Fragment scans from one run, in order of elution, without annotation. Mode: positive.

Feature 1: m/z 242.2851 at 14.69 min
81.067 65
90.978 60
105.962 68
134.018 71
166.989 80
180.953 83
196.931 68
228.895 57
233.903 145
242.286 999

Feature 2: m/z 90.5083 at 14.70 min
79.003 141
79.998 121
84.003 81
86.065 48
87.107 60
88.006 999
89.002 151

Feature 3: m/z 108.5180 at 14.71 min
78.001 167
86.008 157
87.005 413
88.002 167
96.010 841
97.010 182
98.015 999
98.952 113
105.016 128
107.016 207

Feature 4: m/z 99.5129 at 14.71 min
79.000 130
87.005 57
88.006 472
89.003 255
91.014 41
92.948 45
95.994 48
96.010 128
97.010 999
98.008 268

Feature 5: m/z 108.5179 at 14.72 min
77.999 117
87.005 999
96.010 680
97.011 95
98.014 411
99.013 170
99.950 85
105.015 77
106.013 51
107.015 56

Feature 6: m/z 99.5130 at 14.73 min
74.939 60
79.001 176
87.005 505
88.005 679
89.001 66
90.950 68
92.950 80
96.011 419
97.010 999
98.008 412

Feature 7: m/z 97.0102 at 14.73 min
79.003 109
85.007 300
87.006 999
88.004 154
90.948 77
92.004 145
92.949 100
94.010 123
95.014 363

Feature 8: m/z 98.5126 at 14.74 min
78.001 90
78.998 75
86.008 209
87.005 999
87.082 77
88.005 548
89.008 63
90.951 83
96.009 751
97.010 845

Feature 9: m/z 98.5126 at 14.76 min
74.941 37
78.000 188
86.008 86
87.005 999
88.004 155
88.024 59
89.003 30
95.011 93
96.009 638
97.010 346

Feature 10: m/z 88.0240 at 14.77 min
78.001 981
81.891 153
82.998 141
86.008 999

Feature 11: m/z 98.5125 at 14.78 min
78.001 155
86.008 36
86.932 35
86.981 37
87.006 999
88.004 101
90.012 33
90.941 33
96.009 636
97.010 105

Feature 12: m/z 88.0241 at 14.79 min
77.001 142
77.974 112
78.000 857
82.997 132
85.895 112
85.980 253
86.007 999
86.061 152
86.093 137

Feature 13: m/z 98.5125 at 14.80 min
77.998 142
78.023 22
86.005 81
86.106 24
86.941 21
87.005 999
88.005 37
95.011 55
96.010 781
97.011 130

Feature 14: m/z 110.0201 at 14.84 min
78.000 185
86.006 81
87.005 999
88.006 37
96.010 601
98.015 100
99.014 334
99.948 72
108.018 69
110.021 53

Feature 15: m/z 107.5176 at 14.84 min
75.011 158
77.004 119
84.013 345
86.008 999
87.005 198
89.064 104
93.019 241
95.013 345
98.015 126
102.024 115

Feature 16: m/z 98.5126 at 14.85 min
78.000 114
82.999 17
86.007 88
87.005 999
88.007 27
88.955 18
90.947 35
95.013 74
96.010 686
97.010 33

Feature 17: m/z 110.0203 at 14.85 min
78.000 164
86.007 63
87.005 999
95.014 40
96.010 563
98.015 108
99.014 351
99.949 54
105.015 77
108.019 42

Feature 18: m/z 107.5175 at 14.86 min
75.010 237
76.897 104
77.003 156
84.015 120
86.007 999
93.022 405
95.011 746
96.016 140
97.954 144
102.025 132

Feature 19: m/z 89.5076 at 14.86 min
78.000 109
82.997 10
86.008 90
87.005 999

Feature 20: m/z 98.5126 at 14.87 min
78.000 158
82.997 23
86.006 67
87.005 999
87.034 29
88.006 48
90.948 22
94.009 14
95.012 43
96.010 714

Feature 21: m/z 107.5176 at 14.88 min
77.002 199
83.997 105
84.017 88
86.007 999
87.005 312
93.021 301
95.011 414
96.010 116
97.950 99
104.015 114

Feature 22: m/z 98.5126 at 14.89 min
78.000 73
82.995 21
86.006 68
87.005 999
88.005 34
90.007 18
90.946 44
95.011 33
96.010 681
97.009 57

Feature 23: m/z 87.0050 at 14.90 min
84.017 999
87.004 999

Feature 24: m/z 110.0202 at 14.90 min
78.000 172
86.008 85
87.005 999
96.010 543
97.009 38
98.015 61
99.013 446
99.948 42
105.015 58
108.018 42

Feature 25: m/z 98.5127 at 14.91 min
78.000 97
83.000 10
86.007 68
87.005 999
88.007 25
88.969 11
90.946 17
95.011 27
96.010 760
97.010 111

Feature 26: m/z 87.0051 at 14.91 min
77.002 454
83.872 182
84.017 999
87.006 817

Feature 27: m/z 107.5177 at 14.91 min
77.003 437
79.012 177
82.981 229
84.016 380
86.008 968
87.005 437
89.966 198
93.019 552
95.012 999
96.012 198

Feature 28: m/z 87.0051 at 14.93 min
75.010 434
78.000 434
85.007 539
87.005 999

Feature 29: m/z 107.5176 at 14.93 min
77.003 415
84.017 164
86.008 999
87.006 328
88.119 183
90.953 150
93.020 420
95.013 869
96.012 241
100.025 111

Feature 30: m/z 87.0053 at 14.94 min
74.934 11
77.004 41
78.000 78
79.000 12
81.924 9
82.999 20
84.959 31
85.008 10
87.005 999

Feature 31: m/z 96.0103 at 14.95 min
77.002 13
78.000 194
83.019 14
85.010 32
86.007 168
87.005 999
87.065 36
90.949 150
94.009 13
96.011 494

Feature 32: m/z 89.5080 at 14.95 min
77.003 16
78.000 58
82.998 15
86.008 40
87.005 999
88.006 24

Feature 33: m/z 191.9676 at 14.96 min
116.960 88
132.961 85
146.974 155
148.987 345
149.014 96
150.967 122
153.981 103
162.988 122
164.983 999
191.969 98

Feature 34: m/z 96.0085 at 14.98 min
77.001 13
78.000 163
81.938 22
82.998 22
86.008 273
87.005 999
88.953 12
90.948 103
93.018 10
96.010 507

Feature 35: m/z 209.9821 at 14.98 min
84.961 999
90.906 159
125.986 392
132.958 148
143.998 181
155.973 163
162.008 178
163.990 133
168.928 130
207.961 185

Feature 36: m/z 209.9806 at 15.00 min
84.961 999
100.943 128
125.985 176
143.997 282
148.977 101
156.960 104
166.983 99
185.951 152
186.934 152
189.971 157

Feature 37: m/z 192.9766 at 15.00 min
90.950 395
131.976 115
132.959 301
148.992 178
150.971 361
153.978 311
164.983 999
166.985 148
171.988 157
192.976 144

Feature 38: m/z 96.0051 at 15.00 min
77.003 29
78.000 96
78.984 13
82.981 12
83.039 14
86.008 246
86.948 13
87.005 999
88.953 21
90.949 110

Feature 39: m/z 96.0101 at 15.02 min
77.000 13
78.000 146
78.036 14
78.084 11
86.007 126
87.004 999
90.948 98
93.017 12
94.065 23
96.009 628

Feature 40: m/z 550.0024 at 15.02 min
115.958 162
133.969 238
517.976 146
525.989 96
526.496 156
526.988 999
527.490 312
527.992 125
538.491 745
538.998 336

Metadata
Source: Mus musculus
Instrument: maXis
Study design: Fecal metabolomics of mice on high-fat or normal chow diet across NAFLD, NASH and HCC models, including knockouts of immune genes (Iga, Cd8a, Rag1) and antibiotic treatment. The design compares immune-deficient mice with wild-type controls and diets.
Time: 6 months
Extract: ethanol-water (9:1)
Strain: C57Bl/6
Method: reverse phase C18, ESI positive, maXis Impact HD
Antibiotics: none
Material: feces
Treatment: normal chow diet
Genotype: wild type
Project: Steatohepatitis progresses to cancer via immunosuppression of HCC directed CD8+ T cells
